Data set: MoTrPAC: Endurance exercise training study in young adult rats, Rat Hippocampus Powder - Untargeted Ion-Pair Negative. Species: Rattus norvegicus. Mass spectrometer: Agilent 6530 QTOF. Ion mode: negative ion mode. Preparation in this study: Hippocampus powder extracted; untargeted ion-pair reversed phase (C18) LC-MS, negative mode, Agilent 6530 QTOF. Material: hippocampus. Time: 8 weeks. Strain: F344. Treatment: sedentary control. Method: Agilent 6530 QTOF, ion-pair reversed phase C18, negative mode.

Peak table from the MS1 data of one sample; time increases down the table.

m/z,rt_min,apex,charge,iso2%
810.985,9.90,1.1e3,-,-
999.230,9.90,1.1e3,-,-
596.020,9.90,1.0e3,-,-
708.996,9.92,4.3e3,-,-
999.109,9.92,3.0e3,1,-
868.071,9.92,2.6e3,-,-
441.042,9.92,1.7e3,-,-
1158.009,9.95,3.2e3,-,-
1022.954,9.95,2.6e3,-,-
369.001,9.95,2.5e3,-,-
1171.954,9.95,1.4e3,-,-
1070.976,9.95,1.3e3,-,-
773.083,9.95,1.1e3,1,-
870.048,9.95,1.0e3,-,-
775.114,9.95,1.0e3,-,-
1088.004,9.97,4.5e3,1,25
693.000,9.97,4.3e3,-,-
1109.987,9.97,4.1e3,-,-
1120.028,9.97,3.3e3,1,-
818.011,9.97,2.3e3,-,-
1142.011,9.97,2.1e3,1,-
530.008,9.97,1.9e3,-,-
1131.970,9.97,1.6e3,-,-
891.016,9.97,1.6e3,-,-
670.962,9.97,1.6e3,-,-
714.984,9.97,1.3e3,-,-
730.979,9.97,1.3e3,-,-
908.968,9.97,1.1e3,-,-
1175.037,9.99,3.8e3,1,-
769.991,9.99,3.8e3,1,-
1197.019,9.99,3.7e3,1,-
674.988,9.99,1.5e3,-,-
1069.996,9.99,1.4e3,-,-
642.964,9.99,1.2e3,-,-
831.967,9.99,1.1e3,-,-
893.898,9.99,1.0e3,-,-
1153.950,9.99,1.0e3,-,-
1102.016,9.99,1.0e3,-,-
918.996,10.00,1.7e3,-,-
1023.985,10.00,1.2e3,-,-
673.969,10.00,1.1e3,-,-
662.011,10.02,3.1e3,-,-
405.029,10.02,2.7e3,-,-
802.018,10.02,1.9e3,-,-
513.005,10.02,1.0e3,-,-
823.999,10.02,9.9e2,-,-
683.215,10.04,1.5e3,1,-
488.872,10.04,1.2e3,-,-
615.986,10.04,1.0e3,-,-
612.009,10.05,1.1e3,-,-
662.157,10.07,1.9e3,-,-
532.983,10.07,1.5e3,-,-
674.084,10.07,1.4e3,-,-
720.144,10.10,1.9e3,1,-
1051.945,10.17,3.8e3,1,-
805.988,10.17,3.4e3,-,-
1062.020,10.17,2.5e3,1,-
996.011,10.17,2.2e3,-,-
965.998,10.17,2.1e3,-,-
867.966,10.19,1.3e3,-,-
1084.926,10.19,1.3e3,-,-
845.984,10.19,1.2e3,1,-
700.966,10.20,3.8e3,-,-
722.948,10.20,2.8e3,-,-
338.989,10.20,2.4e3,-,-
1040.962,10.20,1.5e3,-,-
744.126,10.20,1.5e3,-,-
1062.943,10.20,1.5e3,-,-
766.108,10.20,1.4e3,1,-
390.116,10.20,1.3e3,-,-
1018.982,10.20,1.3e3,-,-
59.015,10.20,1.2e3,-,-
861.983,10.20,1.2e3,-,-
426.112,10.20,1.1e3,-,-
744.930,10.20,1.0e3,-,-
404.132,10.22,3.1e3,1,-
689.024,10.22,2.0e3,-,-
711.003,10.22,1.2e3,-,-
360.971,10.22,1.2e3,-,-
633.127,10.22,1.1e3,-,-
740.187,10.24,3.0e3,1,-
889.948,10.24,1.1e3,-,-
302.043,10.25,1.8e3,-,-
762.168,10.25,1.5e3,1,-
217.065,10.27,4.0e3,-,-
435.138,10.27,2.6e3,-,-
299.068,10.27,2.2e3,-,-
726.170,10.27,1.6e3,-,-
381.073,10.27,1.4e3,-,-
457.118,10.27,1.4e3,-,-
466.049,10.27,1.1e3,-,-
422.088,10.29,3.4e3,-,-
387.023,10.29,1.1e3,-,-
463.075,10.29,1.1e3,-,-
611.145,10.30,2.5e3,-,-
909.380,10.30,2.5e3,1,-
527.971,10.34,2.0e3,-,-
517.004,10.35,1.3e3,-,-
796.055,10.35,1.2e3,-,-
665.064,10.37,2.7e3,1,-
